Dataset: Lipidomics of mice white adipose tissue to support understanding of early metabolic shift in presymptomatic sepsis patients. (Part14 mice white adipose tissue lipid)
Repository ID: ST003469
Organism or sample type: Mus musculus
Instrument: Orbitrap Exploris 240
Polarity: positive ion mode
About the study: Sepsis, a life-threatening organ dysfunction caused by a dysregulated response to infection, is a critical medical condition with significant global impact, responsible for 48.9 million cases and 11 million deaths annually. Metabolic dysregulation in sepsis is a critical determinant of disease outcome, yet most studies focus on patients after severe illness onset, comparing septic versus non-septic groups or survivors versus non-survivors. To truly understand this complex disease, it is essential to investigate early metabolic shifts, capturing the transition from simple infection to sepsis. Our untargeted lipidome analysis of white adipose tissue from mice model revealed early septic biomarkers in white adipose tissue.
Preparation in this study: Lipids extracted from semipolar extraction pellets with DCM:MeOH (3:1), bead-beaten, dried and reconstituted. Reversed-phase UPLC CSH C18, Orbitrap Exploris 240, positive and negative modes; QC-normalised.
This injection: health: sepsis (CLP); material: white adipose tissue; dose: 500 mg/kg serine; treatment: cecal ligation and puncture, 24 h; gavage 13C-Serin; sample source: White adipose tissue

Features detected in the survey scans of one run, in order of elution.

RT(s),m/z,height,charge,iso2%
434,892.530,6.5e5,-,-
434,528.498,5.0e6,1,5
434,816.504,1.6e6,1,-
434,743.539,1.3e6,-,-
434,1486.083,1.1e6,1,-
434,550.482,9.1e5,-,-
434,805.645,7.3e5,1,-
434,760.198,7.1e5,1,-
435,582.473,6.2e6,1,11
435,751.530,2.0e6,2,-
435,587.429,1.0e6,1,-
435,888.512,7.9e5,-,-
435,708.612,7.6e5,-,-
435,603.401,7.1e5,-,-
436,826.593,7.9e5,1,-
436,638.572,7.1e5,1,-
436,652.552,2.1e6,1,-
436,657.508,8.6e5,-,-
436,680.584,8.1e5,-,-
436,603.437,6.7e5,-,-
436,513.429,6.5e5,-,-
437,508.472,3.4e6,1,-
437,587.465,1.5e6,1,-
437,564.535,1.0e6,-,-
437,610.541,8.7e5,1,-
437,491.446,8.2e5,-,-
437,747.598,6.9e5,-,-
437,565.484,6.9e5,1,-
437,550.518,6.8e5,-,-
437,778.574,6.5e5,-,-
438,582.509,2.5e6,1,-
438,421.404,1.4e6,-,-
438,510.488,8.8e5,1,-
438,771.572,3.8e6,-,-
438,339.290,1.8e6,1,-
438,909.545,1.3e6,1,-
439,477.430,1.3e6,1,-
439,456.441,1.2e6,1,-
439,536.504,1.1e6,1,-
439,447.420,8.1e5,-,-
